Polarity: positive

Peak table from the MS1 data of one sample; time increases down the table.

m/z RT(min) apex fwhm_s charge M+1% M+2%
572.440 13.06 3.6e1 6 - - -
141.925 13.06 3.4e1 14 1 12 -
570.455 13.07 3.4e1 6 - - -
139.927 13.08 3.6e1 26 - - -
424.364 13.08 3.4e1 5 - - -
180.955 13.08 3.4e1 9 - - -
512.410 13.09 5.1e1 5 - - -
104.507 13.09 4.5e1 136 - - -
149.024 13.10 3.8e1 3 - - -
529.422 13.10 3.0e1 6 - - -
528.416 13.11 5.3e1 36 - - -
658.504 13.11 3.1e1 4 - - -
380.326 13.12 3.4e1 8 - - -
153.955 13.12 5.3e1 10 - - -
485.389 13.12 3.0e1 16 - - -
102.509 13.13 1.0e2 228 - - -
140.997 13.13 4.5e1 31 - - -
154.976 13.14 3.3e1 5 - - -
454.374 13.14 3.2e1 10 - - -
141.962 13.15 4.0e1 5 - - -
115.967 13.16 3.9e1 30 - - -
572.446 13.16 3.6e1 9 - - -
542.433 13.17 3.1e1 13 - - -
556.443 13.17 4.2e1 12 - - -
658.523 13.17 3.2e1 3 - - -
410.364 13.19 5.2e1 3 - - -
512.409 13.20 4.2e1 10 - - -
454.377 13.20 3.4e1 9 - - -
570.463 13.21 4.6e1 13 - - -
141.924 13.21 3.1e1 15 - - -
182.961 13.23 7.9e1 6 - - -
141.987 13.24 4.2e1 13 - - -
125.963 13.24 3.4e1 28 - - -
658.514 13.26 3.7e1 6 - - -
100.012 13.26 3.1e1 13 - - -
165.991 13.28 3.0e1 4 - - -
223.990 13.28 4.6e1 28 - - -
154.969 13.30 3.2e1 4 - - -
190.982 13.30 3.0e1 13 - - -
243.884 13.31 3.0e1 4 - - -
440.361 13.34 4.9e1 14 - - -
423.347 13.34 3.1e1 6 - - -
528.422 13.34 5.1e1 5 - - -
468.381 13.34 4.3e1 6 - - -
542.442 13.35 3.1e1 4 - - -
154.974 13.36 3.7e1 7 - - -
396.347 13.37 3.6e1 7 - - -
498.404 13.37 3.3e1 20 - - -
190.984 13.38 3.1e1 4 - - -
526.429 13.40 4.3e1 19 - - -
485.389 13.40 3.3e1 10 1 29 -
139.928 13.41 3.7e1 19 - - -
424.365 13.42 5.1e1 5 - - -
482.408 13.42 4.7e1 18 - - -
746.567 13.45 3.3e1 3 - - -
165.988 13.45 3.0e1 11 - - -
454.383 13.46 4.4e1 5 - - -
158.968 13.48 4.5e1 9 - - -
182.961 13.49 7.0e1 7 - - -
572.448 13.49 3.6e1 17 - - -
572.439 13.50 3.1e1 6 - - -
410.362 13.50 6.1e1 10 - - -
639.283 13.52 3.5e1 9 - - -
528.421 13.53 4.6e1 4 - - -
186.980 13.54 5.9e1 13 - - -
440.365 13.54 5.4e1 6 - - -
438.393 13.54 4.3e1 3 - - -
180.956 13.54 3.6e1 8 - - -
151.953 13.55 6.8e1 54 - - -
454.386 13.56 3.6e1 4 - - -
556.444 13.56 3.2e1 7 - - -
529.427 13.56 3.2e1 3 - - -
424.387 13.59 4.2e1 5 - - -
498.406 13.60 3.4e1 3 - - -
408.356 13.60 3.1e1 6 - - -
403.233 13.61 5.3e1 7 - - -
556.437 13.61 3.6e1 5 - - -
141.985 13.62 5.7e1 21 - - -
151.955 13.63 6.6e1 8 - - -
380.330 13.63 3.3e1 5 - - -
329.162 13.65 4.3e1 7 - - -
403.238 13.67 6.1e1 5 - - -
440.360 13.67 6.0e1 17 - - -
468.383 13.67 4.2e1 4 - - -
110.019 13.67 3.3e1 12 - - -
498.412 13.67 3.1e1 5 - - -
151.952 13.67 6.7e1 18 - - -
614.490 13.67 6.4e1 15 - - -
410.362 13.67 5.4e1 9 - - -
526.430 13.67 5.4e1 3 - - -
165.991 13.67 3.8e1 12 - - -
454.385 13.67 3.8e1 6 - - -
190.981 13.67 3.3e1 12 - - -
484.388 13.68 7.9e1 34 1 35 -
336.326 13.68 3.5e1 7 - - -
394.354 13.69 3.5e1 6 - - -
180.953 13.70 3.0e1 6 - - -
790.604 13.72 6.5e1 6 - - -
528.424 13.72 5.7e1 5 - - -
438.394 13.72 5.6e1 7 - - -
791.593 13.72 3.5e1 9 - - -
672.531 13.72 3.0e1 6 - - -
702.545 13.72 8.6e1 13 - - -
186.983 13.73 7.0e1 6 - - -
529.439 13.73 3.7e1 4 - - -
158.964 13.73 3.5e1 10 - - -
556.441 13.74 3.5e1 4 - - -
424.380 13.76 6.1e1 6 - - -
143.959 13.76 5.7e1 7 - - -
408.362 13.76 3.3e1 9 - - -
436.393 13.77 4.1e1 13 - - -
280.267 13.77 3.9e1 5 - - -
658.513 13.78 1.0e2 10 - - -
878.653 13.78 4.5e1 23 1 59 -
454.379 13.78 4.4e1 2 - - -
243.885 13.78 3.7e1 16 - - -
616.480 13.78 3.1e1 5 - - -
482.412 13.79 5.5e1 6 - - -
408.369 13.79 4.1e1 10 - - -
512.412 13.80 4.2e1 24 - - -
600.471 13.80 3.6e1 10 - - -
834.625 13.82 5.3e1 27 - - -
336.325 13.82 3.1e1 3 - - -
487.383 13.82 3.0e1 3 - - -
186.978 13.83 5.4e1 5 - - -
513.445 13.83 4.3e1 5 - - -
663.474 13.83 3.0e1 6 - - -
498.413 13.83 3.8e1 9 - - -
526.431 13.84 7.8e1 7 - - -
615.496 13.84 4.5e1 9 - - -
174.960 13.84 4.0e1 25 - - -
462.407 13.84 3.0e1 6 - - -
659.519 13.85 4.6e1 9 - - -
379.309 13.85 3.1e1 13 - - -
158.004 13.86 3.5e1 20 - - -
182.964 13.87 8.7e1 12 - - -
528.419 13.87 6.6e1 6 - - -
790.596 13.88 7.7e1 42 - - -
468.389 13.88 5.1e1 5 - - -
556.451 13.88 4.5e1 8 - - -
791.610 13.88 4.2e1 8 - - -
423.347 13.88 3.8e1 6 - - -
527.443 13.88 3.8e1 13 - - -
141.985 13.88 7.3e1 19 - - -
410.361 13.88 5.8e1 4 - - -
158.967 13.88 4.5e1 9 - - -
243.891 13.88 3.9e1 6 - - -
145.954 13.88 3.1e1 6 - - -
186.983 13.89 6.6e1 6 - - -
572.447 13.90 5.1e1 3 - - -
243.886 13.90 3.2e1 5 - - -
130.964 13.90 3.1e1 7 - - -
746.571 13.91 1.0e2 50 - - -
834.633 13.91 5.2e1 5 - - -
149.955 13.92 1.2e2 168 - - -
410.355 13.92 6.2e1 5 - - -
703.549 13.92 5.6e1 37 - - -
450.401 13.92 3.4e1 4 - - -
142.995 13.92 3.1e1 5 - - -
542.427 13.92 3.0e1 9 - - -
280.266 13.94 4.9e1 10 - - -
145.960 13.94 3.2e1 15 - - -
223.991 13.94 5.5e1 37 - - -
498.405 13.94 4.2e1 5 - - -
158.007 13.94 3.2e1 5 - - -
180.953 13.95 3.1e1 5 - - -
141.927 13.95 3.1e1 12 - - -
484.391 13.96 7.3e1 14 - - -
186.978 13.97 6.9e1 10 - - -
440.371 13.97 6.7e1 4 - - -
747.574 13.97 5.5e1 33 - - -
243.889 13.97 3.9e1 4 - - -
139.927 13.97 3.5e1 16 - - -
165.988 13.97 3.2e1 6 - - -
658.517 13.98 1.3e2 45 - - -
153.953 13.98 6.0e1 57 - - -
475.414 13.99 4.2e1 6 - - -
396.341 13.99 4.2e1 9 - - -
450.414 13.99 4.1e1 11 - - -
424.378 13.99 6.5e1 14 - - -
144.986 13.99 3.6e1 5 - - -
436.385 13.99 3.3e1 5 - - -
184.987 14.00 1.2e2 54 - - -
572.447 14.00 5.7e1 4 - - -
615.496 14.00 5.6e1 15 - - -
760.584 14.01 3.3e1 4 1 42 -
440.366 14.02 6.8e1 5 - - -
335.279 14.02 3.7e1 17 - - -
421.352 14.02 3.3e1 12 - - -
702.544 14.03 1.2e2 24 - - -
659.528 14.03 5.5e1 10 - - -
476.421 14.03 3.4e1 18 - - -
451.401 14.04 3.6e1 2 - - -
419.353 14.04 3.6e1 3 - - -
422.371 14.04 3.4e1 2 - - -
452.406 14.05 6.5e1 12 - - -
139.927 14.05 3.6e1 18 - - -
529.440 14.05 4.8e1 6 - - -
542.442 14.05 3.8e1 7 - - -
834.614 14.05 3.6e1 6 - - -
